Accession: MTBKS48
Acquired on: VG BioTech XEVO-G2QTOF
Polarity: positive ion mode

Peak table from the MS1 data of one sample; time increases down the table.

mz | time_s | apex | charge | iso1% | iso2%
554.129 | 58 | 9.7e2 | - | - | -
303.143 | 58 | 8.2e2 | - | - | -
539.110 | 58 | 7.0e2 | - | - | -
532.221 | 58 | 5.4e2 | - | - | -
301.107 | 58 | 5.2e2 | - | - | -
214.063 | 58 | 5.0e2 | - | - | -
591.077 | 58 | 4.1e2 | - | - | -
602.173 | 58 | 3.8e2 | - | - | -
382.033 | 58 | 5.4e2 | - | - | -
544.136 | 58 | 4.7e2 | - | - | -
235.091 | 58 | 3.8e2 | - | - | -
109.028 | 58 | 3.6e2 | - | - | -
408.118 | 58 | 7.3e2 | - | - | -
409.115 | 58 | 5.4e2 | - | - | -
256.082 | 58 | 4.3e2 | - | - | -
314.126 | 58 | 3.7e2 | - | - | -
345.124 | 58 | 3.6e2 | - | - | -
490.181 | 58 | 3.4e2 | - | - | -
85.029 | 58 | 8.5e2 | - | - | -
382.083 | 58 | 8.3e2 | - | - | -
397.057 | 58 | 7.0e2 | - | - | -
382.042 | 58 | 5.9e2 | - | - | -
129.102 | 58 | 3.9e2 | - | - | -
194.086 | 58 | 6.1e2 | - | - | -
539.096 | 58 | 5.9e2 | - | - | -
161.092 | 58 | 3.5e2 | - | - | -
214.056 | 58 | 9.8e2 | - | - | -
459.145 | 58 | 9.2e2 | - | - | -
124.040 | 58 | 8.5e2 | - | - | -
505.165 | 58 | 5.8e2 | - | - | -
167.097 | 58 | 3.9e2 | - | - | -
664.111 | 58 | 3.7e2 | - | - | -
539.144 | 58 | 3.5e2 | - | - | -
532.202 | 58 | 9.7e2 | - | - | -
397.064 | 58 | 5.7e2 | - | - | -
569.161 | 58 | 5.7e2 | 1 | 26 | -
129.061 | 58 | 4.7e2 | - | - | -
505.184 | 58 | 4.4e2 | - | - | -
476.161 | 58 | 4.2e2 | - | - | -
118.033 | 59 | 9.6e2 | - | - | -
330.116 | 59 | 4.8e2 | - | - | -
621.239 | 59 | 4.4e2 | 1 | 47 | -
98.060 | 59 | 3.9e2 | - | - | -
279.048 | 59 | 3.9e2 | - | - | -
459.190 | 59 | 3.6e2 | 1 | 47 | -
276.009 | 59 | 3.5e2 | - | - | -
438.056 | 59 | 9.9e2 | - | - | -
554.162 | 59 | 5.9e2 | 1 | 30 | -
585.116 | 59 | 5.4e2 | - | - | -
391.066 | 59 | 5.3e2 | - | - | -
383.078 | 59 | 5.1e2 | - | - | -
423.107 | 59 | 5.0e2 | - | - | -
370.158 | 59 | 5.2e2 | - | - | -
386.160 | 59 | 4.8e2 | - | - | -
314.127 | 59 | 3.7e2 | - | - | -
591.070 | 59 | 3.6e2 | - | - | -
136.062 | 59 | 3.6e2 | - | - | -
613.153 | 59 | 5.5e2 | - | - | -
129.038 | 59 | 4.1e2 | - | - | -
436.136 | 59 | 3.7e2 | - | - | -
261.037 | 59 | 1.0e3 | - | - | -
398.057 | 59 | 8.8e2 | - | - | -
130.032 | 59 | 8.4e2 | - | - | -
391.070 | 59 | 5.6e2 | - | - | -
276.004 | 59 | 4.5e2 | - | - | -
235.092 | 59 | 3.9e2 | - | - | -
150.076 | 59 | 3.8e2 | - | - | -
834.102 | 59 | 3.7e2 | - | - | -
325.082 | 59 | 8.9e2 | - | - | -
129.057 | 59 | 5.8e2 | - | - | -
544.143 | 59 | 5.2e2 | - | - | -
478.007 | 59 | 4.6e2 | - | - | -
532.194 | 59 | 4.0e2 | - | - | -
348.071 | 59 | 9.4e2 | - | - | -
482.114 | 59 | 6.2e2 | - | - | -
382.044 | 59 | 6.2e2 | - | - | -
633.107 | 59 | 4.9e2 | - | - | -
408.114 | 59 | 4.1e2 | - | - | -
176.107 | 59 | 8.3e2 | - | - | -
146.094 | 59 | 5.2e2 | - | - | -
555.150 | 59 | 5.2e2 | - | - | -
423.115 | 59 | 4.9e2 | - | - | -
409.109 | 59 | 4.8e2 | - | - | -
157.015 | 59 | 4.7e2 | - | - | -
289.094 | 59 | 3.9e2 | - | - | -
328.114 | 59 | 3.7e2 | - | - | -
100.076 | 59 | 3.5e2 | - | - | -
569.152 | 59 | 7.3e2 | - | - | -
97.029 | 59 | 6.5e2 | - | - | -
310.099 | 59 | 5.0e2 | - | - | -
133.062 | 59 | 3.5e2 | - | - | -
214.057 | 60 | 8.8e2 | - | - | -
460.205 | 60 | 5.2e2 | - | - | -
87.027 | 60 | 4.9e2 | - | - | -
553.164 | 60 | 4.9e2 | - | - | -
130.085 | 60 | 4.8e2 | - | - | -
313.147 | 60 | 4.4e2 | - | - | -
360.092 | 60 | 9.8e2 | - | - | -
513.980 | 60 | 4.2e2 | - | - | -
174.075 | 60 | 7.1e2 | - | - | -
215.137 | 60 | 5.4e2 | - | - | -
133.058 | 60 | 4.0e2 | - | - | -
263.087 | 60 | 8.3e2 | - | - | -
397.058 | 60 | 6.2e2 | - | - | -
265.110 | 60 | 4.2e2 | - | - | -
219.096 | 60 | 3.4e2 | - | - | -
173.145 | 60 | 6.6e2 | - | - | -
130.089 | 60 | 3.8e2 | - | - | -
391.105 | 60 | 3.5e2 | - | - | -
398.055 | 60 | 7.1e2 | - | - | -
333.142 | 60 | 4.4e2 | - | - | -
299.119 | 60 | 9.9e2 | - | - | -
130.034 | 60 | 3.9e2 | - | - | -
76.022 | 60 | 3.5e2 | - | - | -
142.067 | 60 | 3.5e2 | - | - | -
146.060 | 60 | 3.4e2 | - | - | -
745.140 | 61 | 8.5e2 | 1 | 35 | -
215.140 | 61 | 5.7e2 | - | - | -
261.038 | 61 | 5.4e2 | - | - | -
407.102 | 61 | 4.1e2 | - | - | -
410.071 | 61 | 3.7e2 | - | - | -
291.069 | 61 | 3.6e2 | - | - | -
268.104 | 61 | 3.5e2 | - | - | -
360.102 | 61 | 7.0e2 | - | - | -
128.072 | 61 | 6.0e2 | - | - | -
519.144 | 61 | 4.2e2 | - | - | -
169.037 | 61 | 9.3e2 | - | - | -
173.140 | 61 | 7.9e2 | 1 | 13 | -
372.107 | 61 | 4.8e2 | - | - | -
504.166 | 61 | 4.6e2 | - | - | -
229.154 | 61 | 4.5e2 | - | - | -
664.114 | 61 | 4.1e2 | - | - | -
473.162 | 61 | 3.6e2 | - | - | -
281.109 | 61 | 6.8e2 | - | - | -
245.061 | 61 | 5.3e2 | - | - | -
329.137 | 61 | 4.6e2 | - | - | -
313.147 | 61 | 4.4e2 | - | - | -
98.986 | 61 | 4.2e2 | - | - | -
144.012 | 61 | 3.8e2 | - | - | -
382.080 | 61 | 3.6e2 | - | - | -
482.111 | 61 | 3.6e2 | - | - | -
241.157 | 61 | 7.1e2 | - | - | -
181.045 | 61 | 5.2e2 | - | - | -
184.070 | 61 | 3.5e2 | - | - | -
372.116 | 61 | 8.3e2 | - | - | -
180.050 | 61 | 7.4e2 | - | - | -
665.200 | 61 | 4.0e2 | - | - | -
299.119 | 61 | 6.5e2 | 1 | 25 | -
250.012 | 61 | 6.1e2 | - | - | -
783.094 | 61 | 4.8e2 | - | - | -
291.062 | 61 | 4.3e2 | - | - | -
175.106 | 61 | 9.2e2 | - | - | -
72.082 | 62 | 8.7e2 | - | - | -
256.130 | 62 | 4.5e2 | - | - | -
665.170 | 62 | 4.0e2 | - | - | -
174.077 | 62 | 3.4e2 | 1 | 16 | -
291.069 | 62 | 4.2e2 | - | - | -
72.081 | 62 | 7.9e2 | - | - | -
310.083 | 62 | 7.5e2 | - | - | -
146.062 | 63 | 4.8e2 | - | - | -
476.019 | 63 | 4.1e2 | - | - | -
258.109 | 63 | 4.3e2 | - | - | -
198.063 | 63 | 4.3e2 | - | - | -
127.040 | 63 | 5.4e2 | - | - | -
131.054 | 65 | 4.2e2 | - | - | -
198.039 | 65 | 3.6e2 | - | - | -
133.061 | 65 | 4.5e2 | - | - | -
98.985 | 66 | 4.9e2 | - | - | -
175.107 | 66 | 4.9e2 | - | - | -
309.093 | 66 | 5.1e2 | - | - | -
119.028 | 66 | 3.4e2 | - | - | -
396.062 | 66 | 4.3e2 | - | - | -
198.042 | 67 | 3.7e2 | - | - | -
157.013 | 67 | 4.2e2 | - | - | -
396.047 | 67 | 3.4e2 | - | - | -
381.077 | 68 | 3.5e2 | - | - | -
281.050 | 68 | 3.8e2 | - | - | -
233.059 | 68 | 6.0e2 | - | - | -
212.060 | 68 | 1.0e3 | - | - | -
129.018 | 69 | 3.9e2 | - | - | -
175.120 | 69 | 6.8e2 | - | - | -
309.093 | 69 | 4.5e2 | - | - | -
146.064 | 70 | 4.3e2 | - | - | -
198.042 | 70 | 3.9e2 | - | - | -
396.053 | 70 | 5.0e2 | - | - | -
113.964 | 70 | 4.0e2 | - | - | -
119.027 | 71 | 4.2e2 | - | - | -
95.011 | 71 | 5.0e2 | - | - | -
119.030 | 71 | 4.0e2 | - | - | -
358.102 | 72 | 8.3e2 | - | - | -
309.093 | 72 | 5.1e2 | - | - | -
198.045 | 72 | 4.0e2 | - | - | -
177.040 | 72 | 8.4e2 | - | - | -
358.096 | 72 | 7.2e2 | - | - | -
157.013 | 72 | 3.9e2 | - | - | -
147.077 | 72 | 5.6e2 | - | - | -
229.951 | 72 | 4.2e2 | - | - | -
113.023 | 72 | 8.4e2 | - | - | -
263.084 | 73 | 8.3e2 | - | - | -
175.121 | 73 | 4.9e2 | - | - | -
